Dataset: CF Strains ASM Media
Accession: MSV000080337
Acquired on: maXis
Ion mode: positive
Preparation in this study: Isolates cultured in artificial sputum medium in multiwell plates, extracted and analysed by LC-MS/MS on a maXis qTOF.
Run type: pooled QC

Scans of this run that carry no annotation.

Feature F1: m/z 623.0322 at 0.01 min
{"data": [[540.007, 100], [623.033, 96], [558.014, 50], [455.983, 43], [477.988, 39], [331.956, 36], [475.990, 31], [416.988, 19], [413.973, 17], [478.997, 17], [274.936, 14], [393.976, 14], [333.945, 13], [540.082, 13], [416.960, 13], [498.978, 13], [352.043, 12], [292.920, 11], [395.969, 10], [541.004, 10], [552.808, 10], [186.960, 10]]}

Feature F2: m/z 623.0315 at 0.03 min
{"data": [[540.006, 100], [623.032, 70], [558.020, 39], [477.991, 35], [455.987, 35], [475.995, 17], [415.971, 16], [393.971, 16], [267.939, 14], [413.980, 14], [540.080, 12], [274.935, 11], [619.935, 11], [186.963, 11], [352.944, 11], [207.990, 10], [353.954, 10], [333.387, 10], [351.961, 10], [106.046, 10], [620.738, 10], [250.907, 9]]}

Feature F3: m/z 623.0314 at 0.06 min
{"data": [[623.032, 100], [540.005, 91], [477.985, 30], [475.996, 28], [558.033, 19], [393.971, 16], [457.982, 15], [415.973, 15], [413.984, 15], [455.994, 14], [289.940, 14], [311.952, 12], [333.949, 12], [351.957, 11], [248.922, 10], [436.970, 10], [520.000, 10], [269.960, 9], [354.779, 9], [290.004, 9], [184.976, 9], [416.957, 9]]}

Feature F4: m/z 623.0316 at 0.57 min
{"data": [[540.007, 100], [623.034, 73], [477.993, 29], [541.002, 29], [558.027, 24], [248.977, 21], [290.927, 20], [475.993, 17], [455.991, 17], [393.967, 16], [413.978, 14], [560.019, 13], [349.962, 12], [395.971, 12], [413.132, 11], [271.927, 11], [290.997, 11], [291.937, 11], [269.944, 11], [354.936, 10], [196.971, 10], [230.974, 9]]}

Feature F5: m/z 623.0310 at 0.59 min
{"data": [[540.005, 100], [623.031, 64], [455.982, 27], [477.988, 27], [351.953, 24], [558.013, 23], [393.965, 20], [541.004, 17], [476.004, 16], [331.950, 16], [352.934, 15], [559.021, 14], [413.978, 13], [333.940, 13], [457.985, 12], [329.949, 11], [125.992, 10], [415.972, 10], [267.946, 10], [458.036, 9], [391.979, 9], [354.748, 9]]}

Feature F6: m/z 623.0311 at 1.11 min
{"data": [[540.004, 100], [623.033, 69], [477.990, 42], [558.008, 21], [455.982, 19], [541.005, 18], [478.979, 16], [475.993, 15], [125.990, 14], [413.976, 11], [468.970, 11], [247.927, 10], [456.996, 10], [331.967, 10], [457.986, 9], [475.137, 9], [122.995, 9], [434.936, 9], [97.992, 8], [415.974, 8], [291.945, 8], [351.973, 8]]}

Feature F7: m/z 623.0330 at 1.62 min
{"data": [[540.005, 100], [623.032, 64], [477.988, 60], [558.020, 49], [393.974, 31], [541.004, 27], [475.995, 19], [331.949, 19], [351.964, 16], [415.967, 14], [413.963, 12], [559.013, 12], [125.994, 12], [244.937, 11], [457.988, 11], [396.967, 11], [191.958, 11], [349.958, 10], [447.921, 10], [611.441, 10], [593.554, 10], [292.971, 10]]}

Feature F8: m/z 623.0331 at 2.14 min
{"data": [[623.036, 100], [540.008, 60], [541.004, 40], [475.998, 19], [290.927, 19], [558.016, 19], [415.968, 19], [477.990, 18], [371.963, 17], [351.964, 17], [393.973, 16], [287.955, 15], [414.986, 13], [455.987, 13], [191.962, 12], [265.910, 12], [313.059, 12], [588.963, 12], [373.959, 12], [147.069, 11], [442.996, 11], [289.942, 11]]}

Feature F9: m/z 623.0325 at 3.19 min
{"data": [[540.005, 100], [623.039, 84], [455.991, 32], [558.023, 31], [413.986, 30], [291.936, 29], [353.141, 26], [461.728, 25], [270.932, 24], [415.972, 24], [598.782, 24], [119.998, 23], [493.997, 23], [467.014, 21], [227.933, 21], [124.087, 20], [289.946, 20], [416.043, 20], [215.978, 20], [391.983, 20], [229.960, 20], [483.022, 20]]}

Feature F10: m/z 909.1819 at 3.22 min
{"data": [[613.132, 100], [301.069, 80], [614.136, 51], [279.085, 43], [631.150, 30], [631.111, 25], [633.146, 21], [615.126, 16], [596.115, 16], [595.127, 15], [613.202, 15], [591.024, 13], [633.095, 13], [464.770, 12], [634.102, 12], [624.353, 11], [594.334, 11], [353.018, 10], [593.685, 10], [746.881, 10], [371.062, 10], [520.136, 10]]}

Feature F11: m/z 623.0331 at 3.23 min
{"data": [[623.030, 100], [540.005, 76], [393.974, 51], [455.984, 47], [477.992, 42], [558.016, 30], [279.091, 26], [413.966, 25], [415.957, 24], [478.991, 24], [475.987, 18], [287.947, 16], [377.913, 15], [270.915, 14], [292.926, 14], [541.012, 14], [566.577, 14], [583.898, 14], [149.947, 14], [354.947, 13], [371.086, 13], [210.080, 13]]}

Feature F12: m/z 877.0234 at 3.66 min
{"data": [[307.003, 100], [308.999, 32], [308.006, 16], [309.998, 6], [307.844, 4], [328.974, 4]]}

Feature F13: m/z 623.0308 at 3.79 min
{"data": [[623.030, 100], [540.005, 79], [415.971, 28], [558.017, 26], [475.996, 24], [393.968, 21], [477.991, 18], [541.007, 18], [455.991, 17], [478.997, 15], [366.210, 13], [373.961, 13], [188.022, 12], [394.972, 11], [244.924, 11], [457.995, 11], [620.380, 11], [105.985, 11], [269.998, 11], [370.805, 10], [618.735, 10], [212.921, 10]]}

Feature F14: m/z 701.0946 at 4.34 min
{"data": [[355.045, 100], [333.063, 59], [356.048, 19], [334.062, 10], [335.063, 7], [659.099, 6], [358.055, 6], [357.043, 5], [332.745, 4]]}

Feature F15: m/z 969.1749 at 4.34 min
{"data": [[659.099, 100], [660.108, 65], [311.081, 41], [333.059, 28], [355.044, 27], [661.091, 22], [663.093, 11], [513.087, 9], [312.074, 8], [385.037, 8], [311.141, 8], [823.121, 8], [597.070, 8], [656.984, 8], [325.135, 7], [717.103, 7], [663.389, 7], [312.303, 6], [469.982, 6], [662.110, 6], [681.072, 6], [465.014, 6]]}

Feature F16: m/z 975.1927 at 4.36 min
{"data": [[355.045, 100], [333.063, 26], [356.047, 24], [357.042, 11], [335.069, 5], [665.105, 5], [666.111, 4]]}

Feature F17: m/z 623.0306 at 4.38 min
{"data": [[311.080, 100], [540.006, 44], [623.029, 40], [477.992, 26], [312.081, 21], [455.986, 20], [413.975, 13], [541.008, 13], [415.966, 13], [156.013, 11], [558.015, 10], [156.074, 10], [351.956, 10], [410.796, 8], [271.950, 7], [206.025, 7], [331.946, 7], [602.142, 7], [602.056, 7], [267.941, 7], [478.797, 7], [108.045, 6]]}

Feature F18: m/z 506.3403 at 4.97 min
{"data": [[506.338, 100], [175.129, 72], [90.060, 68], [212.974, 60], [326.092, 56], [298.876, 53], [221.041, 52], [263.155, 49], [281.010, 49], [376.966, 49], [302.883, 48], [278.204, 44], [368.218, 44], [224.902, 42], [190.859, 41], [323.223, 41], [376.885, 39], [251.911, 35], [364.019, 35], [355.213, 34], [430.116, 33], [323.270, 32]]}

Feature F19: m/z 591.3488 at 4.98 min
{"data": [[278.190, 100], [279.193, 26], [233.132, 15], [117.068, 6], [234.137, 6], [191.084, 4]]}

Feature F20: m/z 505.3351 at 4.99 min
{"data": [[505.338, 100], [284.952, 14], [339.218, 13], [357.889, 13], [386.978, 13], [233.133, 13], [136.026, 13], [186.998, 12], [340.851, 11], [222.936, 11], [233.087, 10], [278.180, 10], [131.008, 9], [188.961, 9], [150.015, 9], [416.282, 9], [414.276, 8], [227.117, 8], [250.798, 8], [252.890, 8], [352.274, 8], [198.038, 8]]}

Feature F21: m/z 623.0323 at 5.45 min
{"data": [[540.005, 100], [623.031, 90], [558.023, 31], [290.929, 21], [541.020, 15], [268.978, 15], [478.980, 15], [477.992, 14], [205.985, 14], [373.970, 14], [606.237, 13], [559.013, 13], [619.930, 13], [393.980, 12], [297.140, 11], [313.167, 11], [444.951, 11], [291.945, 11], [415.333, 11], [494.006, 11], [564.984, 11], [343.035, 11]]}

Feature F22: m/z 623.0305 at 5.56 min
{"data": [[621.416, 100], [540.008, 76], [623.033, 44], [477.990, 39], [558.015, 38], [541.011, 27], [103.004, 26], [289.939, 22], [186.966, 21], [413.979, 19], [268.926, 18], [475.989, 18], [349.972, 17], [455.991, 16], [375.062, 16], [269.213, 15], [102.976, 15], [456.986, 15], [322.098, 15], [496.886, 15], [186.015, 14], [351.962, 14]]}

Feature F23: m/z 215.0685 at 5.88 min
{"data": [[212.107, 100], [184.110, 69], [121.102, 50], [130.912, 47], [141.064, 47], [176.064, 45], [185.117, 41], [213.107, 37], [157.106, 36], [184.071, 34], [176.104, 32], [212.162, 25], [90.900, 24]]}

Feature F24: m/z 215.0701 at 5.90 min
{"data": [[184.113, 100], [212.105, 78], [213.107, 45], [157.089, 17], [91.052, 16], [185.118, 16], [190.042, 16], [186.037, 15], [169.998, 15], [195.087, 15], [106.930, 14], [166.974, 14], [196.107, 13], [182.094, 13], [154.071, 12], [200.100, 11], [148.054, 11], [143.071, 10], [184.142, 10], [194.169, 9], [156.081, 9]]}

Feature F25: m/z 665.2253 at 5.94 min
{"data": [[352.095, 100], [336.120, 22], [353.096, 15], [354.095, 7], [337.126, 7], [284.935, 5], [424.085, 5], [232.159, 5], [355.091, 5], [448.013, 4], [242.148, 4], [355.292, 4], [521.991, 4], [184.077, 4], [608.338, 4]]}

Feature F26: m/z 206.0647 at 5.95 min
{"data": [[159.985, 100], [109.039, 99], [103.010, 97], [110.065, 85], [184.114, 81], [196.115, 74], [141.068, 63], [133.050, 59], [121.019, 50]]}

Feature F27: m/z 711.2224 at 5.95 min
{"data": [[416.101, 100], [398.090, 71], [336.119, 48], [417.104, 25], [399.097, 18], [337.124, 10], [316.087, 7], [185.003, 5], [204.055, 5], [411.336, 5], [398.173, 4], [146.161, 4], [414.001, 4]]}

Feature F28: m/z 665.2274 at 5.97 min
{"data": [[352.094, 100], [336.119, 41], [354.102, 34], [337.123, 19], [353.104, 18], [313.284, 17], [229.086, 16], [523.464, 16], [85.947, 16], [115.961, 15], [531.820, 15], [198.971, 14], [177.139, 14], [208.056, 14], [575.217, 14], [370.189, 13], [503.983, 13], [378.129, 13], [268.920, 12], [448.021, 12], [105.970, 11], [379.882, 11]]}

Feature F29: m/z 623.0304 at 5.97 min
{"data": [[540.007, 100], [623.032, 68], [336.123, 39], [313.127, 26], [413.973, 22], [337.124, 22], [477.989, 20], [331.954, 19], [162.053, 18], [558.012, 18], [475.997, 18], [268.164, 17], [394.973, 17], [439.412, 16], [122.069, 16], [230.962, 15], [329.962, 15], [185.948, 15], [542.012, 15], [289.932, 15], [312.886, 14], [540.094, 14]]}

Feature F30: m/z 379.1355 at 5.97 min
{"data": [[336.121, 100], [337.121, 27], [342.111, 25], [328.101, 21], [333.114, 20], [268.093, 19], [190.961, 7], [308.129, 6], [337.878, 6], [228.858, 6], [268.962, 6], [314.093, 6], [319.096, 5], [338.127, 5], [324.372, 5], [335.103, 5], [210.123, 5], [210.959, 5], [336.179, 5], [250.959, 5], [270.103, 5], [271.082, 4]]}

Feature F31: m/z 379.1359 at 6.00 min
{"data": [[336.121, 100], [337.126, 22], [342.118, 20], [268.100, 19], [328.106, 16], [286.949, 15], [142.930, 14], [117.046, 13], [324.218, 12], [329.108, 12], [307.067, 12], [270.091, 11], [308.088, 11], [333.116, 11], [370.090, 11], [354.116, 10], [268.050, 10], [269.101, 10], [298.973, 9], [314.079, 9], [377.160, 9], [232.960, 9]]}

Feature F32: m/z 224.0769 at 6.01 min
{"data": [[113.965, 100], [179.061, 96], [135.041, 86], [184.117, 75], [212.113, 66], [103.014, 57], [108.052, 57], [130.998, 57], [182.949, 53], [213.133, 52], [168.024, 50], [179.950, 49], [190.961, 48], [134.886, 48], [122.907, 46], [132.885, 46], [149.015, 44], [207.052, 39], [190.051, 39], [112.996, 37], [136.925, 36], [188.961, 36]]}

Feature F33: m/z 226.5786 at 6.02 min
{"data": [[179.062, 100], [207.054, 95], [212.106, 83], [143.930, 35], [131.974, 30], [129.067, 30], [208.059, 29], [225.067, 29], [184.152, 26], [113.966, 25], [156.079, 25], [184.107, 24], [203.001, 23], [109.100, 21], [158.095, 21], [188.969, 21], [213.127, 21], [186.121, 19], [197.083, 19], [184.941, 18], [173.858, 17], [183.053, 16]]}

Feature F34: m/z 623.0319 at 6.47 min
{"data": [[623.032, 100], [540.010, 91], [477.989, 83], [558.013, 37], [455.993, 35], [541.012, 28], [475.986, 24], [331.952, 23], [621.425, 23], [413.982, 21], [559.011, 20], [285.187, 19], [557.186, 19], [274.928, 17], [236.049, 17], [434.007, 17], [478.986, 17], [372.955, 16], [457.977, 16], [130.060, 15], [245.942, 15], [229.935, 15]]}

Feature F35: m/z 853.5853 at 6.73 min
{"data": [[853.587, 100], [157.124, 15], [757.501, 14], [850.058, 14], [164.948, 13], [204.093, 13], [118.094, 13], [598.913, 12], [176.135, 12], [760.859, 12], [362.038, 11], [175.158, 11], [292.226, 10], [312.148, 10], [371.161, 10], [540.326, 10], [441.269, 9], [811.019, 9], [186.075, 9], [175.133, 9], [519.918, 9], [798.034, 9]]}

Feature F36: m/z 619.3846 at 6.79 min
{"data": [[540.001, 100], [455.995, 25], [477.988, 22], [393.975, 22], [415.975, 21], [558.017, 19], [225.132, 18], [353.965, 17], [475.992, 17], [540.136, 17], [290.011, 16], [540.266, 16], [537.059, 16], [183.180, 16], [222.142, 16], [457.983, 15], [541.014, 15], [270.991, 15], [152.016, 15], [557.778, 15], [414.042, 14], [225.986, 14]]}

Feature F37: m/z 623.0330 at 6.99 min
{"data": [[540.006, 100], [623.035, 89], [558.017, 87], [477.985, 41], [475.996, 40], [393.972, 39], [476.993, 30], [269.938, 21], [455.979, 20], [457.998, 20], [478.032, 18], [149.050, 18], [411.978, 17], [415.977, 17], [243.942, 15], [149.011, 15], [412.810, 15], [255.972, 15], [620.836, 15], [478.985, 15], [188.977, 14], [284.882, 14]]}

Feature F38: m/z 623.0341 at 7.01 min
{"data": [[540.008, 100], [623.031, 84], [457.983, 22], [477.986, 22], [415.969, 21], [475.989, 21], [455.978, 20], [331.953, 20], [416.862, 18], [456.020, 17], [332.950, 16], [272.869, 15], [183.099, 15], [210.925, 14], [354.941, 13], [238.186, 13], [414.962, 13], [476.973, 13], [120.076, 13], [233.011, 13], [269.990, 13], [333.950, 13]]}

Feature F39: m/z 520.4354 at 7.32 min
{"data": [[242.284, 100], [243.289, 28], [301.140, 25], [98.063, 11], [127.153, 11], [245.024, 10], [166.058, 9], [244.291, 9], [163.113, 9], [463.237, 9], [158.833, 8], [364.949, 8], [246.926, 7], [257.224, 7], [471.337, 7], [277.022, 6], [404.128, 6], [244.079, 6], [304.244, 6], [425.405, 6], [517.370, 5], [516.570, 5]]}

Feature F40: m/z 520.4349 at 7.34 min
{"data": [[242.286, 100], [301.137, 19], [243.288, 18], [244.303, 12], [271.073, 10], [149.045, 9], [371.020, 9], [354.195, 8], [367.243, 8], [350.661, 8], [381.108, 7], [347.252, 7], [241.181, 7], [261.012, 7], [517.320, 7], [385.205, 7], [301.021, 7], [115.963, 6], [180.895, 6], [244.987, 6], [264.275, 6], [147.972, 5]]}

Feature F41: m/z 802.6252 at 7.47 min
{"data": [[184.072, 100], [154.019, 12], [543.226, 11], [619.570, 11], [486.957, 11], [95.082, 11], [184.112, 11], [659.594, 11], [551.476, 10], [767.105, 10], [767.176, 9], [356.920, 9], [703.646, 9], [418.780, 9], [504.764, 8], [518.993, 8], [662.616, 8], [532.847, 8], [682.493, 8], [708.600, 8], [481.341, 8], [335.070, 8]]}

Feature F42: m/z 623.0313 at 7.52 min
{"data": [[540.006, 100], [623.030, 76], [475.990, 42], [477.993, 32], [413.973, 25], [289.943, 24], [455.983, 24], [558.016, 24], [457.978, 22], [203.032, 21], [254.942, 21], [171.960, 20], [261.963, 19], [374.023, 19], [493.400, 18], [172.986, 18], [391.995, 18], [607.133, 18], [210.922, 17], [173.052, 17], [393.965, 17], [619.699, 17]]}

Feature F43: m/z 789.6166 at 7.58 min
{"data": [[184.073, 100], [605.544, 29], [265.246, 13], [86.094, 12], [185.046, 11], [421.000, 11], [184.097, 11], [673.566, 11], [296.123, 11], [725.565, 11], [521.502, 10], [611.216, 10], [606.554, 10], [597.484, 10], [258.970, 9], [263.207, 9], [438.667, 9], [200.240, 8], [434.696, 8], [454.127, 8], [341.296, 8], [728.557, 8]]}

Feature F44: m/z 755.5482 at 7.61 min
{"data": [[184.073, 100], [86.102, 12], [157.125, 11], [211.858, 11], [215.205, 10], [87.101, 10], [244.097, 10], [164.008, 9], [490.165, 9], [663.036, 9], [146.982, 8], [186.135, 8], [314.217, 8], [184.112, 8], [593.559, 8], [622.020, 8], [399.192, 8], [523.355, 8], [252.066, 8], [429.213, 8], [551.491, 8], [634.366, 8]]}

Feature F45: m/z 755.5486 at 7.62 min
{"data": [[184.074, 100], [727.446, 11], [183.990, 9], [345.240, 9], [185.079, 9], [413.241, 8], [164.002, 8], [109.098, 8], [129.101, 8], [273.187, 7], [653.539, 7], [686.863, 7], [267.162, 7], [381.088, 7], [624.834, 7], [157.124, 7], [208.888, 7], [487.716, 7], [231.082, 6], [242.281, 6], [739.192, 6], [120.965, 6]]}

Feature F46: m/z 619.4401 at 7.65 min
{"data": [[540.001, 100], [619.433, 84], [558.021, 59], [321.243, 39], [475.996, 36], [457.991, 34], [184.071, 32], [259.870, 32], [415.973, 30], [332.923, 28], [248.891, 28], [207.040, 27], [323.066, 26], [351.954, 26], [264.285, 26], [477.980, 26], [242.287, 25], [329.971, 25], [442.497, 25], [295.197, 24], [414.953, 23], [617.398, 23]]}

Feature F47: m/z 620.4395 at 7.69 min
{"data": [[540.005, 100], [620.437, 96], [393.971, 51], [84.090, 49], [558.009, 47], [573.344, 41], [264.283, 41], [415.953, 39], [477.991, 39], [397.239, 37], [475.987, 36], [602.244, 35], [259.085, 34], [606.085, 34], [223.043, 33], [226.973, 33], [475.998, 33], [333.943, 32], [284.218, 32], [351.970, 32], [429.979, 32], [330.967, 31]]}

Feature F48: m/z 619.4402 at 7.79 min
{"data": [[540.008, 100], [558.029, 65], [393.973, 55], [142.959, 39], [303.014, 38], [167.025, 37], [267.182, 36], [292.926, 35], [540.099, 35], [352.946, 33], [449.137, 33], [429.110, 31], [617.497, 31], [272.941, 30], [542.245, 30], [125.992, 28], [477.989, 28], [356.199, 27], [309.953, 27], [414.961, 27], [493.029, 27], [574.369, 27]]}

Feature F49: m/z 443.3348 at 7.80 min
{"data": [[443.334, 100], [386.345, 14], [339.858, 14], [211.130, 13], [387.166, 13], [354.128, 12], [272.154, 12], [95.084, 11], [202.144, 11], [311.250, 11], [121.094, 9], [107.050, 9], [204.926, 9], [440.318, 8], [180.959, 7], [175.032, 7], [391.064, 6], [438.784, 5]]}

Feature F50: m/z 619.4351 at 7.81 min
{"data": [[619.436, 100], [540.007, 82], [477.989, 62], [456.001, 47], [393.969, 37], [475.978, 35], [313.270, 32], [319.056, 31], [248.976, 31], [394.977, 30], [264.271, 29], [415.978, 29], [537.073, 28], [617.399, 28], [254.752, 26], [282.277, 26], [252.271, 26], [476.973, 26], [127.990, 25], [151.008, 25], [336.940, 25], [185.948, 24]]}

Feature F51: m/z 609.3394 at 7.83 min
{"data": [[609.340, 100], [138.907, 13], [104.104, 12], [184.107, 12], [256.262, 12], [72.978, 11], [184.074, 11], [99.986, 10], [303.229, 10], [151.005, 10], [333.203, 10], [536.134, 10], [126.030, 10], [179.137, 10], [302.828, 9], [167.079, 9], [333.145, 9], [546.563, 9], [249.020, 9], [116.995, 8], [327.196, 8], [268.891, 7]]}

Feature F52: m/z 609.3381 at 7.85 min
{"data": [[609.339, 100], [184.073, 22], [164.928, 15], [223.070, 12], [579.061, 12], [165.063, 11], [426.393, 9], [354.801, 9], [555.311, 9], [157.096, 8], [339.279, 8], [212.974, 7], [411.195, 7], [607.317, 7], [397.216, 7], [467.366, 6], [540.459, 6], [321.229, 6], [365.104, 6], [473.255, 6], [574.936, 5], [340.308, 5]]}

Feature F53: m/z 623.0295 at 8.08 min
{"data": [[623.031, 100], [540.002, 65], [477.989, 46], [476.003, 39], [455.981, 30], [415.975, 22], [265.276, 22], [329.956, 18], [558.018, 17], [619.450, 17], [621.049, 17], [621.428, 17], [102.100, 15], [166.071, 15], [254.828, 15], [602.011, 15], [540.994, 14], [331.119, 14], [540.127, 14], [227.963, 14], [332.927, 14], [334.932, 14]]}

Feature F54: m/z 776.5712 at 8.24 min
{"data": [[184.071, 100], [633.581, 23], [146.983, 19], [773.583, 19], [156.059, 15], [774.602, 13], [659.601, 13], [597.480, 12], [93.069, 12], [195.009, 12], [577.503, 12], [676.732, 12], [676.613, 11], [86.097, 11], [388.732, 11], [575.556, 11], [280.267, 10], [340.290, 10], [693.993, 10], [185.080, 10], [300.146, 10], [530.171, 10]]}

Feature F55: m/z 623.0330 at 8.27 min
{"data": [[540.007, 100], [623.038, 69], [477.980, 52], [415.981, 39], [558.013, 38], [332.945, 30], [295.234, 27], [394.021, 26], [417.256, 26], [393.979, 25], [455.984, 25], [246.988, 24], [207.962, 23], [126.052, 23], [247.998, 23], [541.012, 23], [621.438, 22], [181.955, 21], [179.177, 21], [155.843, 21], [611.815, 21], [246.921, 19]]}

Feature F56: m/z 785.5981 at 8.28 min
{"data": [[184.074, 100], [198.878, 14], [725.563, 13], [78.049, 9], [578.518, 8], [579.329, 8], [727.607, 8], [185.080, 8], [603.533, 8], [321.204, 8], [455.228, 7], [83.953, 7], [783.575, 7], [521.129, 7], [684.625, 7], [684.958, 7], [165.163, 7], [496.328, 7], [542.486, 7], [311.253, 7], [785.588, 7], [782.586, 6]]}

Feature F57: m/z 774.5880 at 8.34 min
{"data": [[184.074, 100], [509.339, 18], [264.262, 17], [675.622, 17], [444.209, 16], [545.291, 16], [233.182, 16], [603.537, 16], [125.003, 15], [573.112, 15], [195.018, 15], [328.927, 15], [772.563, 15], [374.943, 15], [694.004, 15], [578.507, 15], [325.260, 14], [509.259, 14], [149.084, 13], [254.816, 13], [135.121, 12], [295.153, 12]]}

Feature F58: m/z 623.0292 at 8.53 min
{"data": [[540.005, 100], [477.984, 70], [623.031, 67], [475.999, 54], [264.270, 43], [541.011, 37], [558.009, 37], [170.836, 27], [413.984, 27], [265.274, 25], [493.997, 24], [281.170, 24], [415.971, 23], [140.958, 22], [366.143, 22], [395.969, 22], [334.932, 22], [354.368, 22], [313.932, 21], [561.352, 20], [171.953, 20], [311.971, 20]]}

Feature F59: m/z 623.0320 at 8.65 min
{"data": [[623.038, 100], [477.984, 50], [540.013, 47], [411.978, 31], [558.023, 30], [393.963, 28], [302.855, 23], [476.083, 21], [299.024, 21], [264.298, 21], [475.986, 20], [229.981, 19], [245.939, 19], [621.296, 18], [604.584, 18], [394.973, 17], [247.936, 17], [289.013, 17], [290.919, 17], [331.007, 17], [349.958, 16], [350.869, 16]]}

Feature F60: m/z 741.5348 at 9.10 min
{"data": [[603.534, 100], [184.073, 54], [599.495, 50], [164.006, 37], [120.966, 34], [604.533, 33], [697.474, 28], [605.552, 20], [600.525, 18], [741.545, 17], [577.515, 16], [603.446, 16], [685.437, 15], [682.480, 15], [207.088, 14], [406.337, 13], [601.508, 13], [302.288, 12], [537.514, 12], [575.499, 12], [122.914, 12], [251.249, 12]]}

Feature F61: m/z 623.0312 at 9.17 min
{"data": [[540.001, 100], [623.034, 58], [283.278, 40], [351.958, 38], [476.002, 34], [119.090, 29], [558.015, 29], [413.976, 29], [264.267, 27], [353.957, 26], [478.000, 25], [573.317, 24], [184.072, 24], [265.273, 22], [393.028, 22], [477.985, 22], [168.003, 21], [125.101, 21], [245.015, 20], [187.967, 20], [247.936, 19], [171.958, 19]]}

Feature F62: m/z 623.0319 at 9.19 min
{"data": [[540.003, 100], [623.026, 86], [264.270, 77], [541.011, 41], [558.015, 32], [477.994, 32], [381.309, 26], [373.973, 26], [393.971, 24], [310.013, 23], [469.323, 23], [313.192, 22], [455.992, 20], [415.967, 20], [267.162, 19], [184.074, 19], [290.929, 19], [562.520, 18], [177.060, 18], [253.266, 18], [410.309, 18], [487.049, 18]]}

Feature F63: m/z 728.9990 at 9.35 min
{"data": [[591.535, 100], [184.074, 71], [685.432, 60], [175.133, 55], [589.522, 31], [687.439, 24], [725.500, 24], [686.444, 22], [185.079, 21], [117.090, 17], [592.534, 17], [296.291, 16], [215.155, 15], [281.097, 14], [115.076, 14], [725.817, 14], [186.122, 14], [291.217, 14], [331.210, 14], [627.565, 14], [244.166, 13], [179.185, 13]]}
